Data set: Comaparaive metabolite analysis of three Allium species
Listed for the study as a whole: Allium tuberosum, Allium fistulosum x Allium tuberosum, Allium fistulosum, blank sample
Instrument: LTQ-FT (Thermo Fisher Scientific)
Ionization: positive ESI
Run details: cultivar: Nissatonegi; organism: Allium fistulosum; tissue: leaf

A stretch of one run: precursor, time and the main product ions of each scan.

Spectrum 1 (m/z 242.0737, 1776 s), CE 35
88.035;106
160.894;128
168.182;144
169.004;120
185.037;272
186.093;230
201.130;992
203.970;202
206.217;317
209.070;104
210.112;262
214.040;156
220.193;200
223.139;222
224.233;1000
228.075;275
231.054;162
234.227;130

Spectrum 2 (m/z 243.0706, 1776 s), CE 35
99.000;67
102.110;83
147.103;156
159.137;125
167.191;125
185.134;68
186.154;122
197.067;271
199.088;470
202.013;440
207.062;68
209.100;74
217.936;79
222.014;497
225.148;1000
226.155;62
233.862;153
235.120;303

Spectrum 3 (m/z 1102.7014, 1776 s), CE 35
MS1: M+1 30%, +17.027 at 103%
339.321;61
485.219;185
486.337;189
487.364;63
607.250;98
608.402;111
647.327;223
648.370;218
665.315;944
666.354;1000
892.441;161
893.448;84
971.390;107
989.430;79
1043.334;63
1044.381;425
1083.829;93
1084.566;479

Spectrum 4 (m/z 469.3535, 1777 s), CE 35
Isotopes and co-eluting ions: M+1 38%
295.065;126
312.908;65
325.127;55
353.126;235
354.940;166
409.087;168
422.699;198
424.898;278
425.964;91
427.188;58
431.105;70
433.493;62
447.272;70
451.136;312
452.963;1000
454.013;490
455.504;52
462.808;69

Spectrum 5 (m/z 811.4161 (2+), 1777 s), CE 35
665.892;156
666.553;103
680.072;844
681.096;120
722.424;116
723.066;131
736.407;1000
737.053;952
788.143;328
793.253;113
794.184;66
801.701;100
994.391;59
1065.507;129
1164.558;267
1165.572;163
1221.571;108
1222.553;71

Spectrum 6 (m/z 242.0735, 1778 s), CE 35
72.940;82
88.089;136
157.134;655
168.186;264
172.064;157
195.251;104
198.040;173
200.066;80
201.031;1000
204.134;171
206.129;529
213.063;136
213.937;484
221.208;227
223.136;144
224.160;968
229.913;146
233.140;231

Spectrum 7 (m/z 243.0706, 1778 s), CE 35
170.899;58
185.135;60
197.155;57
199.157;99
201.135;381
201.924;497
204.043;80
207.140;67
211.045;94
212.081;82
215.087;156
216.257;63
218.958;53
221.078;82
225.142;1000
228.776;50
233.188;54
234.225;130

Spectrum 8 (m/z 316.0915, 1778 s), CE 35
197.177;189
226.994;128
261.058;255
264.838;216
270.031;634
272.100;244
273.214;535
274.153;299
275.073;1000
287.251;278
288.112;244
292.726;187
295.964;124
297.095;238
298.221;684
299.058;135
301.361;127
308.687;173

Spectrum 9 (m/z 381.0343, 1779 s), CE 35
311.996;351
312.925;1000
335.022;11
336.841;13
339.983;33
362.838;16

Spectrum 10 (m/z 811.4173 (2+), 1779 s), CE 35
666.097;126
680.102;498
681.003;85
722.617;101
728.108;50
736.596;1000
737.557;123
788.123;144
788.838;71
793.135;73
794.144;40
801.707;43
994.465;37
1065.530;80
1164.583;144
1165.612;101
1221.573;60
1222.592;51

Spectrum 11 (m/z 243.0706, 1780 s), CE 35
168.920;117
171.181;236
186.131;94
195.145;129
198.160;150
199.038;671
200.935;97
201.964;450
205.219;384
207.021;299
211.160;87
214.924;330
220.174;238
225.096;1000
226.024;100
227.025;179
227.979;104
234.825;255

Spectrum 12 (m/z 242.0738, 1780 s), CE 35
120.141;107
127.016;104
157.103;338
168.899;239
177.222;88
196.089;127
197.082;123
198.054;173
199.176;128
201.027;1000
202.042;117
204.072;595
209.143;83
214.093;432
219.163;197
221.130;429
223.132;158
224.189;853

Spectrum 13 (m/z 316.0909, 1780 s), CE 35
177.157;202
234.805;143
258.158;118
260.955;189
264.201;126
270.176;354
273.039;448
274.990;1000
280.262;118
288.222;245
294.242;299
295.259;167
295.911;127
297.358;132
298.279;375
300.059;144
304.952;211
308.370;116

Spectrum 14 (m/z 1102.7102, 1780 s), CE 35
339.030;59
391.347;45
485.248;169
486.292;207
487.382;48
607.106;71
608.226;136
647.314;286
648.449;246
665.249;920
666.360;1000
874.978;91
892.326;109
893.320;80
971.616;43
989.595;62
1044.410;282
1084.506;521

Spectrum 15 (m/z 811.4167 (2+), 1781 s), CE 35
665.810;86
666.678;68
680.054;442
681.055;91
722.716;136
727.680;52
736.584;1000
737.506;200
787.871;80
788.635;98
793.189;93
801.725;81
1065.484;56
1066.386;48
1164.510;132
1165.480;88
1221.581;62
1222.586;45

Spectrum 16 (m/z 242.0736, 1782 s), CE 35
155.165;316
167.904;450
170.153;425
178.196;214
185.141;234
192.062;189
198.223;164
199.236;437
201.005;1000
202.002;153
204.107;882
213.200;421
218.885;148
221.143;245
223.153;411
224.280;884
227.159;244
232.215;440

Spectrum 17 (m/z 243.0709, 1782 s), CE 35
171.064;138
177.018;210
178.018;176
182.067;237
197.142;179
199.135;229
201.171;235
202.126;495
204.984;214
206.837;249
212.125;232
213.217;231
215.254;223
221.027;479
224.276;127
225.219;1000
226.197;162
229.086;324

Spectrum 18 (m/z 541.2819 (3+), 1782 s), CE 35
456.329;12
491.465;145
497.645;31
498.281;15
509.759;89
525.283;34
525.960;35
582.676;12
626.288;16
680.202;59
736.596;1000
737.391;78

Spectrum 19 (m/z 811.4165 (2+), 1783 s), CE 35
666.089;282
680.099;823
681.009;168
722.566;166
727.915;92
736.319;971
737.018;1000
737.930;59
788.125;296
789.115;84
793.643;153
801.646;115
1065.540;101
1164.579;259
1165.545;145
1166.572;51
1221.661;128
1222.642;82

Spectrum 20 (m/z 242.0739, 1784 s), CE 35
102.012;159
111.044;264
121.092;169
143.172;317
168.109;170
170.881;180
195.122;196
199.225;173
201.006;528
203.941;937
206.117;1000
206.937;157
210.219;232
213.965;533
221.098;486
223.188;289
224.094;541
237.923;136

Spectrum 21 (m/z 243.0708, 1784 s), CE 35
75.082;107
105.040;111
150.908;160
158.205;109
163.187;186
168.999;139
191.056;100
199.084;324
199.979;109
202.013;748
208.021;233
212.184;367
216.039;111
225.131;1000
234.036;396
235.022;540
235.752;498
238.938;202

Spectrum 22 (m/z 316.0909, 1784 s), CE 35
188.164;242
214.182;245
218.178;265
242.108;178
260.969;297
269.229;248
270.044;953
272.050;211
273.272;702
274.321;748
275.079;542
284.188;196
288.204;251
290.211;180
297.299;320
298.131;1000
299.960;271
308.296;281

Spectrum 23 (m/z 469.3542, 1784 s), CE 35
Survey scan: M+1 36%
355.016;138
394.846;77
397.085;93
405.095;79
423.289;132
424.247;81
424.976;363
425.892;298
428.269;243
432.922;93
446.039;162
451.199;197
452.065;97
453.040;1000
453.999;776
454.990;78
456.000;76
467.728;91

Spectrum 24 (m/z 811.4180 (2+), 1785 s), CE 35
666.126;129
679.789;262
680.504;307
722.627;132
723.424;37
736.604;1000
737.503;201
787.903;117
788.610;94
793.139;92
794.060;47
801.696;78
1065.509;77
1164.568;176
1165.514;92
1166.547;41
1221.518;62
1222.564;37

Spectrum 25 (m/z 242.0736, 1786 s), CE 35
102.028;267
112.910;98
129.078;179
158.201;245
169.210;91
176.881;244
196.018;198
196.927;135
197.977;198
200.960;680
203.986;322
206.042;466
209.025;111
213.008;331
218.987;123
224.161;1000
225.041;183
227.150;106

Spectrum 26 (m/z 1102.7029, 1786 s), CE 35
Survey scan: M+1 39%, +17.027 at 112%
339.263;123
485.383;201
486.324;213
487.343;52
607.367;112
608.381;96
647.310;199
648.246;277
665.328;794
666.369;1000
746.303;64
892.481;174
893.476;95
971.653;58
989.485;52
1043.776;62
1044.483;216
1084.561;485

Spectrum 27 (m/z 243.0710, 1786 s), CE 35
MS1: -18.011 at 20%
76.938;100
141.053;73
144.974;132
147.148;168
159.083;323
181.057;310
183.085;101
184.196;103
197.153;193
199.092;674
200.912;385
201.958;997
225.232;1000
226.265;172
229.014;109
233.250;60
234.087;133
239.079;70

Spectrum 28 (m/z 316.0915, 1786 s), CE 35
208.201;453
235.181;280
253.025;189
255.890;372
261.093;320
270.163;340
272.109;188
273.046;380
275.170;478
279.068;247
280.122;359
283.302;231
287.318;249
288.221;455
295.728;280
297.283;1000
298.261;863
306.766;258

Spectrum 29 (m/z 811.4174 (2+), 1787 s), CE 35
666.024;116
679.742;224
680.528;279
722.408;73
723.180;71
727.755;48
736.585;1000
737.500;201
788.129;183
789.090;39
793.105;57
794.058;40
801.893;73
1065.497;71
1164.576;169
1165.575;90
1221.568;55
1222.626;41

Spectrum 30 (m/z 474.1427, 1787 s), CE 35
368.201;86
384.932;408
385.977;1000
387.007;99
387.852;75
403.980;249
412.175;71
428.135;401
432.942;973
442.025;64
443.161;63
445.160;78
455.323;82
456.261;137
457.403;89
458.097;597
459.151;107
465.261;71

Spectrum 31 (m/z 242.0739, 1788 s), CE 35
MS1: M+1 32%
80.971;78
120.055;55
158.122;88
168.026;172
183.139;63
198.002;106
200.909;1000
203.934;306
205.037;63
205.853;68
212.271;234
213.226;90
214.178;164
215.114;110
224.094;917
228.887;62
232.988;226
235.215;59

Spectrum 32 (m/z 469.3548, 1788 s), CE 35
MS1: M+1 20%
295.117;94
353.060;112
354.262;148
354.978;197
378.063;59
396.944;127
399.152;60
423.303;114
425.044;615
426.118;275
428.230;129
432.999;108
437.961;110
438.944;136
451.110;418
452.808;1000
453.921;538
461.713;58

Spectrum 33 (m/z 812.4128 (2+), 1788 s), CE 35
666.208;57
667.009;88
680.223;195
681.006;368
723.574;125
728.754;41
737.235;1000
738.054;203
789.090;195
793.926;58
794.740;57
802.771;92
1066.494;48
1067.506;49
1164.492;50
1165.492;99
1166.558;129
1223.562;57

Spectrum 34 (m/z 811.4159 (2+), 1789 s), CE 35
665.779;66
666.451;81
680.073;457
681.029;128
722.365;73
723.146;86
727.846;68
736.591;1000
737.515;221
788.084;227
793.090;71
801.750;59
1065.539;56
1066.554;52
1164.520;137
1165.503;115
1221.471;73
1222.536;48

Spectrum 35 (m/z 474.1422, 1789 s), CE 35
346.049;42
368.403;165
384.175;69
385.049;293
386.066;938
387.056;176
388.221;74
393.341;85
403.932;151
427.225;49
428.090;306
433.066;1000
437.913;47
449.058;48
455.352;92
456.138;226
458.015;607
459.013;164

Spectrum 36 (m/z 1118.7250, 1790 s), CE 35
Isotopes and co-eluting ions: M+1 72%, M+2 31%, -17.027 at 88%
590.024;390
602.362;122
610.390;543
613.306;359
839.013;58
847.440;1000
906.515;193
1037.976;276
1050.110;368
1061.115;552
1068.698;241
1092.087;804

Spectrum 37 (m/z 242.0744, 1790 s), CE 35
155.908;142
158.095;102
171.156;173
176.079;103
178.209;126
197.966;128
198.909;99
201.058;645
204.223;417
205.155;136
205.922;266
212.191;269
214.235;391
218.880;344
222.187;231
223.194;102
224.162;1000
225.148;125

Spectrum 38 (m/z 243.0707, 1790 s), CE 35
77.102;47
88.123;146
107.101;53
166.942;67
168.980;91
177.100;79
187.016;145
199.173;1000
202.056;359
206.990;224
212.045;112
214.267;188
215.146;79
217.846;85
223.113;93
225.062;849
231.278;522
235.954;203

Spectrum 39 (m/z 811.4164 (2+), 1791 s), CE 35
666.082;126
679.808;265
680.511;320
722.429;85
723.263;85
727.712;51
736.571;1000
737.513;195
788.119;183
793.140;77
793.952;49
801.725;61
1065.487;63
1066.470;48
1164.536;171
1165.480;93
1221.635;74
1222.617;50

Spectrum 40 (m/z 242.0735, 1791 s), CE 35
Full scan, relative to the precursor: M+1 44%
81.061;79
142.108;62
157.105;72
159.034;79
172.080;86
178.967;106
186.183;72
198.207;118
201.016;1000
203.914;81
205.099;155
205.857;167
212.173;54
214.224;344
221.939;52
224.027;581
226.979;68
230.182;114

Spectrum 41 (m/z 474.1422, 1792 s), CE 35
367.252;38
373.132;47
384.975;490
386.029;1000
387.030;151
388.019;40
403.832;109
404.812;35
415.026;41
427.137;46
428.006;328
433.012;490
455.215;60
456.229;118
457.405;90
458.098;346
458.985;138
465.483;30

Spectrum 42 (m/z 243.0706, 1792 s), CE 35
116.145;122
144.056;114
151.052;63
153.114;105
157.156;79
169.210;106
187.085;76
196.961;61
199.108;331
202.016;572
211.110;91
213.014;140
215.001;182
225.021;1000
227.802;141
234.232;212
235.076;393
235.748;82

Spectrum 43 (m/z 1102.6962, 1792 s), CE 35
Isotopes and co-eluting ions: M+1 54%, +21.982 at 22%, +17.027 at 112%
339.345;101
485.359;183
486.246;189
487.322;66
608.266;111
647.312;310
648.342;310
665.296;1000
666.307;903
891.518;67
892.627;136
893.395;93
971.584;77
989.603;70
1043.311;85
1044.525;321
1083.614;75
1084.657;497

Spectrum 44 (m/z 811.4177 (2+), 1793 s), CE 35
665.819;60
666.536;69
680.070;451
681.078;110
722.360;86
723.101;86
736.618;1000
737.669;162
788.104;174
793.242;62
794.128;53
802.095;48
1065.496;74
1066.457;52
1164.547;178
1165.582;105
1221.528;52
1222.553;51

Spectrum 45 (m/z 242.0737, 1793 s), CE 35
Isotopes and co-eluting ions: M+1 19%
88.001;224
104.991;265
108.042;167
157.165;371
157.932;238
165.900;242
168.084;215
186.100;115
200.928;721
203.917;423
206.217;703
208.210;296
209.111;124
220.886;450
224.143;1000
225.070;152
233.106;156
234.087;123

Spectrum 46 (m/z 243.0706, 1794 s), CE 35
159.059;85
159.893;71
161.003;84
173.181;167
179.148;115
180.962;126
182.843;71
187.220;159
197.061;251
199.232;239
200.954;113
201.951;394
208.993;88
212.256;67
225.153;1000
228.151;82
233.854;85
235.014;692

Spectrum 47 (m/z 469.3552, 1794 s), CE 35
247.014;56
295.123;119
301.293;64
329.724;66
353.158;106
354.972;343
364.378;81
377.020;59
379.290;89
396.928;137
423.039;52
424.992;604
425.971;64
433.121;78
451.217;286
453.022;993
453.880;1000
459.869;72

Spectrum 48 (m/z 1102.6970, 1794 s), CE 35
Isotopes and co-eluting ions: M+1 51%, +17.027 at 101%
485.352;205
486.168;137
487.193;69
607.354;69
608.278;58
647.293;173
648.380;216
665.266;744
666.294;1000
891.449;73
892.385;137
893.333;85
971.595;67
989.541;60
1043.550;119
1044.465;176
1083.858;136
1084.724;333

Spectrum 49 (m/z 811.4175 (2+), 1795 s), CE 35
666.030;144
666.947;39
679.789;251
680.532;270
722.710;145
727.681;46
736.582;1000
737.579;174
787.850;90
788.694;105
793.159;65
794.171;35
801.676;51
1065.502;68
1066.519;45
1164.566;157
1165.572;109
1221.602;70

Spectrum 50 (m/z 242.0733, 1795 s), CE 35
158.987;91
168.982;181
189.990;260
191.831;92
195.240;235
199.048;201
200.118;428
201.022;1000
202.807;209
204.048;190
206.067;332
214.173;470
218.125;163
220.074;178
220.926;252
224.216;934
225.195;342
230.275;272

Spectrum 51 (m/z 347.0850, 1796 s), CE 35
217.090;456
234.982;262
259.006;138
283.213;145
289.190;188
301.032;276
303.029;98
305.339;252
306.077;129
310.006;105
318.950;162
319.986;126
321.183;144
322.238;375
328.255;1000
329.233;567
332.027;106
337.694;133

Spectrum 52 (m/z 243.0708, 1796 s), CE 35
88.103;134
145.091;132
151.151;154
172.089;153
176.785;56
185.152;393
188.238;131
196.208;62
198.885;350
200.226;141
202.205;366
209.044;61
213.122;151
214.945;64
225.155;1000
227.039;121
230.772;90
234.257;138

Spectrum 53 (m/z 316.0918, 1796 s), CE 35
177.051;145
218.194;297
242.283;151
255.094;173
260.132;226
261.059;308
270.190;362
273.202;330
275.020;1000
279.136;206
288.089;262
288.986;146
293.285;380
294.004;282
295.741;163
298.337;459
299.995;257
306.771;433

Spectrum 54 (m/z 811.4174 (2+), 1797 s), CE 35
666.022;100
666.959;46
679.839;273
680.501;318
722.700;92
736.591;1000
737.502;202
787.803;78
788.428;100
789.049;43
793.181;58
801.706;47
994.527;45
1065.487;89
1164.524;169
1165.528;98
1221.592;54
1222.559;42

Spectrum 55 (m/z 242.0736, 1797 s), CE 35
115.876;101
130.053;248
156.956;105
167.074;121
168.055;77
168.918;88
170.016;79
200.254;324
201.077;1000
204.108;467
206.176;144
207.141;97
214.021;308
219.049;156
220.984;247
223.281;375
224.118;947
225.050;180

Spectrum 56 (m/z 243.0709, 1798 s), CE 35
157.085;223
171.953;105
173.081;106
175.090;124
183.078;125
185.080;218
186.156;165
196.888;554
199.180;323
202.121;1000
205.168;106
213.148;236
215.073;130
225.239;938
226.174;245
231.258;106
233.899;349
235.299;598

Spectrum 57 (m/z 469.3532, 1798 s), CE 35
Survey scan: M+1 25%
247.143;54
295.099;108
325.400;73
354.992;193
371.392;50
381.323;47
398.833;48
411.157;47
423.975;89
425.035;376
425.910;84
427.718;119
445.526;88
451.093;282
452.933;1000
453.948;295
454.976;101
466.671;59

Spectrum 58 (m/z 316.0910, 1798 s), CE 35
185.232;147
220.162;152
257.173;213
261.126;523
270.152;210
271.810;185
273.044;378
274.117;258
275.076;721
278.789;215
288.114;633
292.886;345
297.331;419
298.364;1000
299.151;168
300.282;310
301.929;398
309.168;168

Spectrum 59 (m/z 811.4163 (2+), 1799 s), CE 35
666.107;198
680.053;734
681.115;106
722.651;213
727.678;65
736.333;849
737.056;1000
787.901;170
788.633;223
793.173;124
794.074;74
801.686;126
994.403;64
1065.448;113
1164.462;262
1165.513;161
1221.560;97
1222.569;83

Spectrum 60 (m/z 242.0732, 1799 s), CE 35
152.065;58
157.059;96
166.061;131
178.051;65
185.122;60
198.115;139
199.110;71
200.801;1000
205.952;376
208.003;71
210.173;95
214.164;261
219.059;71
224.178;390
226.121;92
229.292;72
234.006;62
234.751;186

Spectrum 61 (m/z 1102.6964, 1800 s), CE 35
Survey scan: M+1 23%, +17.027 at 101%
339.342;45
340.217;56
485.349;254
486.220;214
487.202;97
607.131;83
608.291;115
647.238;236
648.336;349
665.247;648
666.324;1000
746.322;74
892.315;77
893.395;120
989.459;54
1043.527;81
1044.502;214
1084.452;427

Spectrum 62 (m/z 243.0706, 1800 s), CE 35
138.184;67
139.868;96
145.137;298
175.211;77
187.060;144
197.045;320
198.954;112
202.092;335
206.823;221
210.141;91
215.885;144
218.129;93
222.234;266
225.039;1000
225.819;73
234.046;138
235.079;556
235.816;66

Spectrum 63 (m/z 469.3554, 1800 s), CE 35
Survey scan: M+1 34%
295.103;83
325.316;116
348.863;59
353.125;122
355.008;239
356.090;70
370.987;63
381.182;76
396.881;58
422.816;88
425.077;515
425.969;148
427.693;81
451.018;224
452.099;123
453.004;1000
453.888;423
454.978;191

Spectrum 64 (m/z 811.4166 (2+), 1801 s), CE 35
666.053;136
679.847;260
680.546;271
722.392;71
723.136;100
727.694;45
736.598;1000
737.474;183
787.803;93
788.563;129
793.181;98
794.041;50
802.146;47
1065.482;65
1164.548;194
1165.532;115
1221.646;73
1222.726;53

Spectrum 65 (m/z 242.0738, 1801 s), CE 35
73.946;115
88.008;150
101.992;140
128.090;115
154.143;381
162.128;191
168.174;354
171.033;131
185.119;208
197.944;166
201.041;596
206.059;202
215.226;121
221.278;894
223.967;1000
225.157;201
225.912;198
227.065;223

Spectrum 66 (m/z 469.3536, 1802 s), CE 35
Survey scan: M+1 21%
247.083;130
294.950;94
297.000;75
303.139;66
353.124;93
355.063;317
377.143;76
383.234;93
396.228;99
424.944;653
426.040;223
429.280;88
451.229;341
452.143;89
453.060;1000
454.035;609
454.843;98
459.720;109

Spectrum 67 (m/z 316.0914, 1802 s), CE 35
227.120;189
255.198;201
255.910;189
261.042;436
262.207;257
263.167;169
270.240;625
272.235;249
273.196;810
274.145;301
274.867;930
287.884;625
289.971;199
297.196;752
298.248;1000
298.951;418
301.056;243
304.903;278

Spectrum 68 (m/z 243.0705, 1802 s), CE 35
134.106;115
141.964;172
145.067;140
152.869;160
155.171;114
167.183;183
173.213;147
187.205;111
199.128;198
201.979;777
211.219;125
215.208;209
216.007;111
219.972;120
222.080;376
225.081;1000
228.289;109
234.995;261

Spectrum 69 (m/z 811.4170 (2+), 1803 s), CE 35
666.038;131
679.760;270
680.523;321
722.593;137
727.740;61
736.597;1000
737.595;200
787.795;104
788.527;126
793.177;76
801.849;59
1065.507;78
1066.530;49
1164.512;157
1165.564;118
1166.657;47
1221.650;65
1222.595;48

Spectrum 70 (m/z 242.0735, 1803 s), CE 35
148.891;60
149.983;150
158.116;413
168.197;690
182.220;113
189.227;141
193.051;146
196.051;188
198.201;239
199.135;158
200.910;857
204.083;501
206.226;194
212.172;188
219.065;57
222.754;302
224.103;1000
225.139;109

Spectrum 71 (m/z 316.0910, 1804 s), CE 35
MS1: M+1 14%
178.031;136
199.214;126
202.196;166
251.127;122
261.076;148
263.066;149
268.963;88
270.152;293
272.272;226
273.165;144
274.980;1000
287.949;197
292.746;235
296.761;136
298.067;870
299.196;155
301.149;125
308.008;128

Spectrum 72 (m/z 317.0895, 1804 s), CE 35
151.095;119
219.132;93
240.189;90
245.182;95
255.243;100
260.825;184
261.884;123
264.033;87
271.126;867
273.192;322
274.116;98
275.122;198
275.928;571
276.989;119
280.162;185
289.043;131
296.111;115
299.163;1000

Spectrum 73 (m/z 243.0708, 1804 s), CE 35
77.047;116
129.078;146
173.219;231
183.203;134
197.002;124
197.987;179
199.070;212
201.078;296
202.097;776
202.936;191
211.013;92
213.161;140
215.041;112
218.076;173
225.156;900
226.230;123
231.169;106
235.010;1000

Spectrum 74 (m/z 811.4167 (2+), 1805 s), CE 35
666.147;115
679.778;283
680.495;249
722.336;81
723.037;92
727.614;44
736.555;1000
737.473;181
787.811;80
788.557;91
793.134;69
793.977;59
801.738;67
1065.518;68
1066.586;48
1164.516;151
1165.536;91
1221.601;47
